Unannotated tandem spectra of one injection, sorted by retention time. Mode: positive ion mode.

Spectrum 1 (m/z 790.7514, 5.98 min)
productMz = { 732.5530, 404.3904, 369.3525, 184.0731 };
y = { 100, 3, 6, 13 };

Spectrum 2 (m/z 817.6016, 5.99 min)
productMz = { 810.5857, 809.5814, 808.5750, 807.5706, 806.5681, 769.4739, 645.4829, 184.0727 };
y = { 2, 3, 3, 6, 100, 14, 10, 18 };

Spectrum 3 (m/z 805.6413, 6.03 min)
productMz = { 787.6124, 782.5691, 769.4724, 746.4823, 745.4818, 732.5548, 645.4884, 622.4891, 621.4879, 184.0732 };
y = { 4, 15, 2, 10, 3, 5, 2, 8, 2, 100 };

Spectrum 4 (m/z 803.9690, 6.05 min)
productMz = { 786.5639, 784.5790, 783.5729, 782.5710, 621.4854, 603.5388, 185.0770, 184.0727, 125.0023 };
y = { 4, 44, 100, 89, 4, 8, 9, 76, 2 };

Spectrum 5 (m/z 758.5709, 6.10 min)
productMz = { 758.5655, 756.1403, 575.5020, 502.3279, 496.3398, 478.3293, 185.1673, 185.0665, 184.9610, 184.8560, 184.0721, 125.0000, 86.0979 };
y = { 100, 4, 1, 1, 2, 1, 1, 1, 2, 1, 26, 3, 1 };

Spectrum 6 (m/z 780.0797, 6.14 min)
productMz = { 760.5744, 759.5718, 758.5675, 721.4778, 597.4859, 575.5071, 185.0762, 184.0727 };
y = { 53, 100, 66, 8, 6, 2, 6, 42 };

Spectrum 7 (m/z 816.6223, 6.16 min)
productMz = { 816.6210, 758.5692, 184.0732 };
y = { 23, 100, 13 };

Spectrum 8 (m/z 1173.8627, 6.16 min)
productMz = { 831.5565, 830.5637, 809.5887, 808.5875, 806.5515, 805.5409, 804.5486, 784.5908, 784.5593, 783.5648, 782.5638, 781.5560, 780.5687, 780.5417, 771.4797, 759.5688, 758.5659, 184.0728 };
y = { 23, 45, 13, 16, 17, 13, 21, 9, 9, 51, 78, 40, 28, 58, 12, 66, 100, 23 };

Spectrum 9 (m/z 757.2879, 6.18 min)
productMz = { 575.5013, 186.0818, 185.0791, 185.0718, 184.1071, 184.0724 };
y = { 2, 8, 9, 5, 3, 100 };

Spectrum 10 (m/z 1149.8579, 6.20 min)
productMz = { 1149.8453, 783.5731, 782.5664, 781.5501, 780.5524, 760.5717, 759.5726, 758.5676, 184.0728 };
y = { 19, 24, 52, 25, 20, 11, 64, 100, 13 };

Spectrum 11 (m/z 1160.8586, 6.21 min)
productMz = { 1032.7279, 808.6011, 806.5765, 805.5591, 804.5529, 804.5101, 783.5776, 783.5496, 782.5654, 781.5537, 780.6049, 780.5483, 760.5518, 759.5752, 758.5712, 746.4736, 721.4801, 184.0712 };
y = { 3, 3, 3, 23, 41, 3, 11, 6, 39, 53, 3, 100, 3, 39, 71, 9, 5, 14 };

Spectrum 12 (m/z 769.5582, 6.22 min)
productMz = { 760.5706, 759.5731, 758.5691, 721.4775, 600.5094, 597.4841, 575.5041, 185.0752, 184.0730 };
y = { 2, 4, 100, 14, 2, 10, 2, 3, 35 };

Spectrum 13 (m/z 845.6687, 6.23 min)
productMz = { 845.6696, 787.5919, 758.5704, 184.0732 };
y = { 11, 8, 100, 13 };

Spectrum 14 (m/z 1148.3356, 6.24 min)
productMz = { 1148.3309, 806.5646, 785.5789, 784.6001, 784.5602, 780.5507, 778.0374, 759.5665, 758.6168, 758.5647, 758.5242, 746.5917, 746.5637, 731.5887, 721.4619, 693.5269, 597.5015, 184.0743 };
y = { 58, 5, 3, 21, 8, 100, 5, 7, 4, 93, 3, 3, 5, 3, 6, 4, 6, 11 };

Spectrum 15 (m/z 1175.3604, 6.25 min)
productMz = { 1175.3593, 809.5903, 808.5840, 807.5715, 806.5704, 786.5908, 785.5869, 784.5836, 783.5820, 782.5697, 781.5590, 780.5528, 760.5777, 759.5714, 758.5695, 184.0734 };
y = { 30, 3, 69, 20, 19, 6, 19, 100, 3, 12, 11, 13, 3, 9, 63, 12 };

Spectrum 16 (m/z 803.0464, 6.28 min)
productMz = { 803.0544, 796.5936, 787.5817, 786.5818, 786.4878, 785.5927, 784.5734, 761.4570, 758.5749, 742.5792, 601.5042, 575.5046, 526.3253, 504.3448, 502.3371, 502.3027, 478.3287, 184.0743 };
y = { 100, 2, 5, 12, 2, 17, 11, 3, 6, 3, 4, 4, 5, 8, 8, 3, 5, 15 };

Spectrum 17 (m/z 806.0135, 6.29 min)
productMz = { 786.5942, 785.5882, 784.5864, 747.5828, 747.4936, 623.5040, 185.0756, 184.0736 };
y = { 42, 100, 63, 5, 6, 7, 6, 48 };

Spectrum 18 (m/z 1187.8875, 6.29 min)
productMz = { 809.5862, 808.5838, 807.5709, 806.5681, 785.5895, 784.5807, 782.5823, 781.5538, 748.4972, 747.5008, 624.5034, 623.5061, 184.0737 };
y = { 7, 13, 47, 100, 34, 82, 2, 3, 3, 9, 2, 4, 9 };

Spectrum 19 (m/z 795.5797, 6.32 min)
productMz = { 795.5833, 786.5947, 785.5869, 784.5851, 747.4969, 623.5034, 601.5197, 184.0740 };
y = { 46, 4, 4, 100, 12, 9, 2, 18 };

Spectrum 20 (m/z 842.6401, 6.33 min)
productMz = { 842.6350, 784.5857, 184.0739 };
y = { 23, 100, 11 };

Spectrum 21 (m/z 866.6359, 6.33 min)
productMz = { 866.6411, 848.6501, 808.5849, 606.5501, 184.0740 };
y = { 32, 7, 100, 3, 11 };

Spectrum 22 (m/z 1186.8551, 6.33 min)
productMz = { 1186.8470, 830.5714, 809.5955, 808.5685, 807.5629, 806.5793, 806.5529, 804.5414, 796.6042, 785.5945, 785.5772, 784.5854, 781.5551, 780.5425, 759.5655, 758.5805, 746.5588, 184.0739 };
y = { 66, 26, 16, 20, 22, 41, 47, 9, 13, 35, 10, 100, 15, 22, 11, 23, 18, 17 };

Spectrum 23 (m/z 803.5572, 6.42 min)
productMz = { 803.5624, 796.5841, 786.5699, 784.5837, 773.5779, 766.5802, 745.5900, 716.5428, 675.4390, 601.5124, 587.5344, 528.3482, 504.3402, 502.3293, 478.3285, 219.1734, 185.0765, 184.0728 };
y = { 100, 2, 1, 3, 1, 1, 5, 2, 3, 2, 1, 5, 1, 1, 5, 1, 2, 14 };

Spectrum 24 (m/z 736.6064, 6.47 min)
productMz = { 734.2187, 186.0779, 185.0764, 184.0733, 124.9998 };
y = { 4, 19, 42, 100, 3 };

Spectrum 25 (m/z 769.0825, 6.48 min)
productMz = { 579.5344, 185.0754, 184.0735, 125.0001 };
y = { 4, 3, 100, 3 };

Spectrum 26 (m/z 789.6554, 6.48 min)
productMz = { 784.5860, 784.5453, 772.5844, 769.5767, 735.4850, 731.6055, 730.4858, 729.4802, 648.5025, 606.4805, 184.0728 };
y = { 4, 2, 7, 2, 2, 100, 17, 3, 2, 2, 28 };

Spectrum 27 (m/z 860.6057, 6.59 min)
productMz = { 860.6161, 761.5922, 760.5856, 184.0723 };
y = { 100, 8, 55, 18 };

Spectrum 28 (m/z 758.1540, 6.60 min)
productMz = { 740.6226, 739.6124, 185.0762, 184.0732, 125.0002 };
y = { 2, 3, 5, 100, 3 };

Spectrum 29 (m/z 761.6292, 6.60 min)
productMz = { 759.1514, 578.5204, 497.3431, 496.3389, 185.0743, 184.9609, 184.8557, 184.0721, 124.9998, 86.0980 };
y = { 21, 3, 5, 3, 41, 7, 4, 100, 11, 5 };

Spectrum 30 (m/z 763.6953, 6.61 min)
productMz = { 761.1456, 187.0802, 186.0777, 185.0761, 184.0730, 124.9996 };
y = { 5, 6, 41, 53, 100, 3 };

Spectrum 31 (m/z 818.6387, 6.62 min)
productMz = { 760.5840, 184.0732 };
y = { 100, 24 };

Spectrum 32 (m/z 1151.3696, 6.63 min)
productMz = { 1151.3684, 782.5623, 781.6075, 762.5971, 760.5799, 723.5026, 184.0715 };
y = { 38, 100, 2, 2, 62, 6, 5 };

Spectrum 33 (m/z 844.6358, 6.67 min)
productMz = { 844.6400, 836.6099, 835.6056, 786.6012, 761.5900, 184.0730 };
y = { 40, 3, 3, 100, 2, 14 };

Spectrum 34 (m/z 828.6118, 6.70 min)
productMz = { 828.6147, 772.5908, 770.6058, 184.0741 };
y = { 100, 1, 22, 14 };

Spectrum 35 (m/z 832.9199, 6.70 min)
productMz = { 812.6085, 811.6058, 810.6017, 787.6071, 773.5106, 649.5187, 627.5385, 184.0739, 146.9825 };
y = { 5, 9, 7, 4, 96, 100, 8, 8, 4 };

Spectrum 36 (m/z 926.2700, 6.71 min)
productMz = { 926.2821, 891.2308, 834.6177, 811.6118, 810.6040, 810.5437, 526.3299, 520.1387, 447.1187, 446.1195, 445.1164, 431.0924, 429.0832, 371.0959, 357.0678, 356.0746, 355.0674, 184.0741 };
y = { 35, 5, 12, 30, 100, 3, 4, 3, 7, 3, 3, 3, 15, 3, 5, 3, 10, 18 };

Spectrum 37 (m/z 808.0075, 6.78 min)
productMz = { 788.6089, 787.6022, 786.5984, 185.0760, 184.0730 };
y = { 41, 100, 66, 4, 39 };

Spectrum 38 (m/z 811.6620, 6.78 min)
productMz = { 809.0041, 525.3759, 185.0754, 184.0725, 125.0000 };
y = { 12, 3, 44, 100, 7 };

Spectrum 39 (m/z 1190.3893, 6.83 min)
productMz = { 1190.3848, 836.6147, 808.5834, 787.6025, 786.6025, 774.5941, 749.5032, 184.0723 };
y = { 60, 4, 100, 3, 89, 7, 7, 6 };

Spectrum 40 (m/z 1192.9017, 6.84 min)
productMz = { 832.5963, 813.6198, 813.5989, 812.6135, 811.6904, 811.6062, 810.5911, 809.6343, 809.5912, 808.5707, 800.0712, 797.6418, 789.6115, 788.6091, 787.6053, 786.6012, 786.5316, 184.0731 };
y = { 2, 15, 4, 51, 2, 23, 20, 4, 8, 12, 2, 2, 10, 26, 80, 100, 3, 14 };

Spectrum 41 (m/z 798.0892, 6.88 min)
productMz = { 798.0848, 787.6043, 786.5975, 779.6432, 775.5999, 750.5050, 749.5112, 738.5071, 626.5219, 625.5128, 608.5594, 185.0764, 184.0730, 124.9999 };
y = { 32, 37, 42, 3, 2, 5, 6, 4, 3, 3, 2, 8, 100, 3 };

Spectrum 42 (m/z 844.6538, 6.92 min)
productMz = { 786.6010, 184.0731 };
y = { 100, 13 };

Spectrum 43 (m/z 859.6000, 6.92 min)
productMz = { 859.6025, 834.5954, 814.6177, 801.6780, 801.6208, 800.5440, 799.5528, 786.6026, 776.5959, 772.6381, 745.5463, 744.6068, 744.5719, 676.5415, 676.5214, 603.5291, 184.0737, 116.1426 };
y = { 100, 6, 3, 4, 50, 12, 3, 16, 3, 7, 3, 3, 7, 5, 3, 3, 13, 8 };

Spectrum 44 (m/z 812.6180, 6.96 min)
productMz = { 812.6125, 810.0135, 629.5485, 528.3439, 524.3705, 185.1674, 185.0665, 184.9605, 184.0719, 124.9996, 86.0979 };
y = { 100, 5, 1, 1, 2, 1, 1, 1, 19, 2, 1 };

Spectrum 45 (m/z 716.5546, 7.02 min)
productMz = { 716.5571, 609.2449, 601.5235, 575.5360, 339.2827, 338.2786, 337.2722, 184.0778 };
y = { 100, 3, 4, 89, 2, 7, 3, 3 };

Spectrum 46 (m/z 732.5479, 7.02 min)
productMz = { 591.5355, 184.0730 };
y = { 100, 38 };

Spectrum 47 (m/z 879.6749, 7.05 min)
productMz = { 821.6218, 820.6227, 764.6098, 763.6139, 762.6031, 184.0719 };
y = { 100, 5, 13, 5, 49, 14 };

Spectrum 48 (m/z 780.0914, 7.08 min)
productMz = { 780.0952, 763.6018, 762.6065, 759.6204, 738.5117, 644.9533, 638.5538, 597.4970, 579.5298, 492.3465, 394.2960, 393.2900, 390.3069, 389.3061, 388.2856, 387.2799, 386.2767, 184.0746 };
y = { 100, 2, 4, 1, 3, 1, 4, 2, 4, 6, 2, 2, 2, 3, 2, 3, 3, 2 };

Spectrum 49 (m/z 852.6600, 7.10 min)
productMz = { 794.6062, 765.6071, 184.0743 };
y = { 100, 4, 14 };

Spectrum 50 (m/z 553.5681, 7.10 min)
productMz = { 535.5284, 517.5184, 505.5186, 283.2836, 282.2805, 265.2730, 264.2696, 253.2724, 252.2691 };
y = { 100, 24, 7, 12, 11, 65, 60, 7, 7 };

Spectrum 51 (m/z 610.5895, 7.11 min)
productMz = { 610.5891, 608.6458, 593.5040, 592.5644, 575.4930, 573.4875, 534.5270, 369.3526, 339.2831, 338.2771, 337.2790, 313.2585, 312.2679, 312.2513, 311.2682, 264.2741, 59.0643 };
y = { 100, 1, 3, 1, 28, 1, 3, 2, 1, 3, 1, 2, 1, 1, 1, 1, 16 };

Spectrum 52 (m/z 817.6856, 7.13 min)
productMz = { 817.6806, 799.6876, 799.6591, 759.6378, 465.3476, 184.0741 };
y = { 100, 1, 2, 51, 4, 29 };

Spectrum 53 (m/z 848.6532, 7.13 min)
productMz = { 848.6550, 790.6241, 789.6191, 185.0767, 184.0736 };
y = { 100, 71, 8, 2, 17 };

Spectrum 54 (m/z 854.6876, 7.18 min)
productMz = { 854.6754, 796.6218, 794.6291, 753.5617, 184.0739 };
y = { 36, 100, 3, 3, 10 };

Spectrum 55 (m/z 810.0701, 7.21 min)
productMz = { 807.6319, 786.6487, 785.6521, 774.5750, 752.5513, 751.5432, 751.5117, 750.5695, 749.5607, 748.5707, 748.5461, 650.5916, 627.5280, 626.5881, 625.5758, 624.5690, 605.5309, 184.0723 };
y = { 80, 39, 48, 17, 8, 13, 19, 17, 16, 7, 8, 7, 24, 8, 9, 20, 8, 100 };

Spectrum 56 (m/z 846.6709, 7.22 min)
productMz = { 788.6158, 184.0726 };
y = { 100, 14 };

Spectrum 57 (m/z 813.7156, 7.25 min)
productMz = { 811.0656, 795.6659, 186.0774, 185.0759, 184.0726, 124.9995 };
y = { 4, 12, 17, 44, 100, 3 };

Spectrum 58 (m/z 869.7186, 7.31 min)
productMz = { 869.7169, 811.6683, 811.5951, 184.0733 };
y = { 27, 100, 3, 15 };

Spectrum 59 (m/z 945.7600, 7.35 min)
productMz = { 945.7603, 910.7593, 910.7225, 892.7179, 886.6110, 885.6299, 885.5712, 872.6404, 841.6363, 814.6971, 814.6307, 795.6271, 773.6835, 184.0701, 59.0621 };
y = { 100, 1, 13, 10, 4, 1, 1, 1, 2, 2, 56, 2, 2, 8, 2 };

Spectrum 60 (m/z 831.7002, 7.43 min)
productMz = { 831.6885, 773.6465, 772.6204, 184.0732 };
y = { 100, 50, 1, 19 };

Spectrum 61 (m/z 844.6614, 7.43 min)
productMz = { 826.6605, 788.6156, 786.6013, 785.5451, 682.6308, 664.6195, 661.5546, 441.2827, 369.3531, 184.0737 };
y = { 4, 29, 100, 29, 5, 3, 5, 3, 6, 17 };

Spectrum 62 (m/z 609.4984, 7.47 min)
productMz = { 609.5040, 592.5916, 592.5123, 592.3600, 574.5608, 574.4907, 564.5308, 532.5296, 489.2661, 355.0706, 342.2965, 341.3051, 340.2925, 339.2890, 314.2796, 313.2728, 312.2645, 59.0642 };
y = { 100, 9, 6, 7, 6, 33, 3, 6, 4, 4, 2, 2, 3, 4, 4, 6, 2, 15 };

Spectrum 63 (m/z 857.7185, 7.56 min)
productMz = { 857.7164, 813.6897, 799.6635, 184.0723 };
y = { 29, 2, 100, 14 };

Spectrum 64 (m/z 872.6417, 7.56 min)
productMz = { 872.6354, 814.6850, 813.6814, 184.0727 };
y = { 4, 100, 7, 15 };

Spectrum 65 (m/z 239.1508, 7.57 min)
productMz = { 222.1599, 222.1473, 211.1390, 197.1431, 197.0942, 183.1177, 163.0752, 155.0980, 155.0488, 133.0889, 127.0497, 105.0343, 98.9764, 85.0947, 84.0838, 77.0359, 59.0586, 57.0723 };
y = { 5, 5, 20, 31, 52, 14, 100, 17, 17, 12, 30, 45, 7, 9, 5, 28, 5, 5 };

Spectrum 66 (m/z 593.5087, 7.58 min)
productMz = { 593.5032, 575.5676, 575.5046, 339.2947, 337.2756, 313.2846, 313.2686, 263.2387, 245.2229 };
y = { 17, 7, 100, 3, 9, 6, 15, 3, 3 };

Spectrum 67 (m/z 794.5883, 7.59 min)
productMz = { 787.6690, 769.6483, 735.6613, 735.6274, 735.5999, 735.5668, 734.6160, 653.5859, 653.5389, 611.6249, 611.6051, 611.5829, 601.5184, 186.0789, 185.0811, 184.0730, 132.1391, 125.0031 };
y = { 76, 12, 12, 38, 31, 31, 31, 11, 11, 21, 7, 11, 7, 5, 6, 74, 100, 6 };

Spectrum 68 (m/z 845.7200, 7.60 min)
productMz = { 845.7219, 787.6710, 184.0741 };
y = { 18, 100, 15 };

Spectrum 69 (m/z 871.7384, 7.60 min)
productMz = { 871.7374, 813.6837, 184.0735 };
y = { 16, 100, 15 };

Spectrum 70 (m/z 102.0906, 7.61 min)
productMz = { 102.0938, 84.0852, 74.0995, 72.0838, 60.0844, 60.0488, 58.0688 };
y = { 53, 2, 10, 3, 14, 100, 17 };

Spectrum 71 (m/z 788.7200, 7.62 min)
productMz = { 786.1422, 770.6602, 185.0764, 184.0731, 125.0007 };
y = { 7, 17, 42, 100, 5 };

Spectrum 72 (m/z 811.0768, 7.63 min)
productMz = { 808.1010, 752.5944, 751.5797, 750.5776, 628.5805, 627.5908, 626.5874, 626.5671, 605.5922, 587.5862, 184.0725 };
y = { 3, 4, 100, 19, 3, 62, 8, 3, 3, 4, 7 };

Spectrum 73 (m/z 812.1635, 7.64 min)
productMz = { 812.1642, 810.6530, 809.6535, 795.6613, 788.6721, 787.6691, 777.5927, 776.5909, 752.5834, 751.5815, 750.5710, 653.5979, 652.5941, 628.5924, 627.5853, 626.5845, 185.0751, 184.0739 };
y = { 63, 100, 100, 4, 67, 72, 14, 17, 15, 12, 15, 8, 9, 10, 6, 9, 3, 59 };

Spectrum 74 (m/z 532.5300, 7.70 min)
productMz = { 532.5316, 515.4145, 515.3663, 347.2261, 333.3018, 329.2131, 151.0964, 143.0171, 133.0878, 115.0246, 89.0599, 89.0045 };
y = { 64, 100, 7, 3, 3, 34, 20, 25, 2, 3, 4, 2 };

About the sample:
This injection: run type: pooled QC
Project: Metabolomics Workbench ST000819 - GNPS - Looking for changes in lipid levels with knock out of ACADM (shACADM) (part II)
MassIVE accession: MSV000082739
